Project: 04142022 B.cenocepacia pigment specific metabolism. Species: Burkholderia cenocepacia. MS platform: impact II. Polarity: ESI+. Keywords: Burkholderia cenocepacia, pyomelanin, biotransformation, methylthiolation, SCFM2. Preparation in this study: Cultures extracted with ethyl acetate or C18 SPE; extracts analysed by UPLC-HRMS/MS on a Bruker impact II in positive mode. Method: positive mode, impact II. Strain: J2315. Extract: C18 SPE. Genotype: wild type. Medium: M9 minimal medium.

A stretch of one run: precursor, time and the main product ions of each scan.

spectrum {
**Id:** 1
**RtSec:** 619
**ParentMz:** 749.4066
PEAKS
- [437.1919, 2%]
- [749.4062, 100%]
}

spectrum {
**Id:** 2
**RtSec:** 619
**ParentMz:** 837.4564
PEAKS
- [423.2338, 7%]
- [424.2365, 2%]
- [437.1925, 15%]
- [438.1947, 3%]
- [837.4585, 100%]
}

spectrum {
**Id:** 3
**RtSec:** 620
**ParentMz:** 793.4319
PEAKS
- [155.0699, 2%]
- [406.2552, 4%]
- [407.2605, 3%]
- [793.4324, 100%]
}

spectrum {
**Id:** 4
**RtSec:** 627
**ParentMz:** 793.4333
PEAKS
- [69.0333, 5%]
- [155.0698, 9%]
- [406.2574, 10%]
- [407.2589, 7%]
- [793.4338, 100%]
}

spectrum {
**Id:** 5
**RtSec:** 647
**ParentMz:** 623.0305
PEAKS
- [125.9911, 16%]
- [269.9368, 17%]
- [290.9279, 11%]
- [291.9371, 12%]
- [331.9533, 28%]
- [351.9589, 17%]
- [393.9706, 36%]
- [413.9741, 21%]
- [415.9724, 17%]
- [455.9883, 22%]
- [475.9926, 32%]
- [477.9899, 42%]
- [540.0063, 67%]
- [558.0137, 20%]
- [623.0302, 100%]
}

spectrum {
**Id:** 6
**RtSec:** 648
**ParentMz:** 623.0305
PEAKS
- [269.9362, 15%]
- [287.9478, 13%]
- [289.9412, 12%]
- [290.9271, 11%]
- [291.9382, 13%]
- [331.9529, 24%]
- [351.9586, 14%]
- [393.9712, 36%]
- [413.9751, 25%]
- [415.9699, 17%]
- [455.9859, 22%]
- [457.9808, 15%]
- [475.9914, 28%]
- [477.9894, 39%]
- [540.0051, 85%]
- [558.0180, 27%]
- [623.0302, 100%]
}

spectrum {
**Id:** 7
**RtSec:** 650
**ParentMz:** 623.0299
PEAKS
- [186.9621, 12%]
- [269.9374, 20%]
- [287.9470, 15%]
- [289.9428, 18%]
- [290.9264, 13%]
- [331.9540, 32%]
- [351.9620, 21%]
- [393.9709, 49%]
- [413.9767, 24%]
- [415.9727, 19%]
- [455.9874, 33%]
- [457.9803, 14%]
- [475.9933, 28%]
- [477.9901, 45%]
- [540.0070, 100%]
- [558.0163, 37%]
- [623.0319, 93%]
}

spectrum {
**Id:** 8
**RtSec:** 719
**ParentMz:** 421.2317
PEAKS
- [146.9812, 12%]
- [221.0551, 5%]
- [421.2316, 100%]
}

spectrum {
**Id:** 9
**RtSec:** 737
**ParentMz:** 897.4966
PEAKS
- [105.0700, 1%]
- [894.5503, 1%]
- [897.4940, 100%]
}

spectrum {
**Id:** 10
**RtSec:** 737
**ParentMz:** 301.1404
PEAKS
- [90.0545, 3%]
- [159.0672, 5%]
- [172.0745, 3%]
- [301.1407, 100%]
}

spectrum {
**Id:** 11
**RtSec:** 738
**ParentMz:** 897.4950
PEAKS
- [894.5424, 1%]
- [897.4945, 100%]
}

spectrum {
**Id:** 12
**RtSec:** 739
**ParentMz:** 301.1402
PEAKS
- [90.0555, 2%]
- [159.0672, 4%]
- [245.0779, 3%]
- [301.1404, 100%]
}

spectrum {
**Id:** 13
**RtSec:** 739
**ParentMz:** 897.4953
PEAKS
- [897.4960, 100%]
}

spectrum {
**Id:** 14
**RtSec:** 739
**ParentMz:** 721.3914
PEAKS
- [111.0417, 2%]
- [171.0628, 2%]
- [199.0931, 3%]
- [721.3903, 100%]
}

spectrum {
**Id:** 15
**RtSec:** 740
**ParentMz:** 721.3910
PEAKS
- [287.1461, 2%]
- [721.3912, 100%]
}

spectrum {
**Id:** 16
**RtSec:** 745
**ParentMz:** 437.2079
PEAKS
- [105.0694, 14%]
- [149.0231, 9%]
- [160.9914, 5%]
- [167.9963, 12%]
- [177.0020, 12%]
- [186.0064, 13%]
- [195.0115, 28%]
- [204.0182, 10%]
- [204.9806, 21%]
- [217.0536, 15%]
- [222.9912, 15%]
- [235.0642, 18%]
- [241.0004, 5%]
- [242.0692, 5%]
- [247.0639, 6%]
- [251.0749, 7%]
- [253.0747, 8%]
- [261.0431, 42%]
- [262.0464, 6%]
- [265.0751, 5%]
- [270.1005, 11%]
- [279.0540, 27%]
- [279.1053, 16%]
- [280.0566, 5%]
- [297.0655, 23%]
- [298.1318, 45%]
- [299.1361, 5%]
- [307.1377, 46%]
- [308.1373, 4%]
- [335.1163, 8%]
- [353.1270, 5%]
- [437.2067, 100%]
}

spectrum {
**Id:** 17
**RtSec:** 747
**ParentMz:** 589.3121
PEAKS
- [127.0367, 6%]
- [142.0596, 8%]
- [149.0228, 15%]
- [155.0682, 6%]
- [171.0631, 6%]
- [205.0859, 7%]
- [279.1583, 8%]
- [589.3119, 100%]
}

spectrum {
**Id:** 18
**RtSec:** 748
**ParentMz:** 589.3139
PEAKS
- [127.0365, 5%]
- [149.0227, 15%]
- [155.0667, 6%]
- [171.0618, 10%]
- [205.0854, 6%]
- [279.1580, 8%]
- [589.3121, 100%]
}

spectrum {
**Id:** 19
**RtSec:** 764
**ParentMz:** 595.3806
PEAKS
- [317.1147, 14%]
- [319.2228, 3%]
- [595.3804, 100%]
}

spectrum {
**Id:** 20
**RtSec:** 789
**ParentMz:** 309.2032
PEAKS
- [221.1515, 2%]
- [309.2034, 100%]
}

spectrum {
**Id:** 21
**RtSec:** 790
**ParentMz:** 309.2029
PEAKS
- [221.1508, 2%]
- [309.2030, 100%]
}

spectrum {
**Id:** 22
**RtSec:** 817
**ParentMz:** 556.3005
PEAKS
- [89.0602, 8%]
- [105.0697, 77%]
- [106.0731, 6%]
- [133.0855, 6%]
- [556.2982, 100%]
}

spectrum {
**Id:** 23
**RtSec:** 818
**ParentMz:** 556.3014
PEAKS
- [89.0590, 7%]
- [105.0697, 100%]
- [106.0734, 10%]
- [133.0852, 5%]
- [556.2993, 81%]
}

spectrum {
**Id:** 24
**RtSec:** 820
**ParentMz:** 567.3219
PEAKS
- [89.0599, 5%]
- [105.0699, 100%]
- [106.0738, 7%]
}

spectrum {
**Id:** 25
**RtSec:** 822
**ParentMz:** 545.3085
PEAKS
- [89.0600, 4%]
- [105.0698, 100%]
- [106.0733, 12%]
}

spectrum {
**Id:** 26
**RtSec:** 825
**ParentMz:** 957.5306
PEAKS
- [957.5318, 100%]
}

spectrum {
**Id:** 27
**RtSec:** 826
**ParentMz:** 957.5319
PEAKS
- [957.5306, 100%]
}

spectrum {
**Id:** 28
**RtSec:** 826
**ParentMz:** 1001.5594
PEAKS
- [1001.5562, 100%]
}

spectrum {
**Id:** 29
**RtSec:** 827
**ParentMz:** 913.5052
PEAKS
- [105.0687, 2%]
- [199.0928, 1%]
- [913.5043, 100%]
}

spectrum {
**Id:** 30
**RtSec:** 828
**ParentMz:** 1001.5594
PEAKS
- [1001.5567, 100%]
}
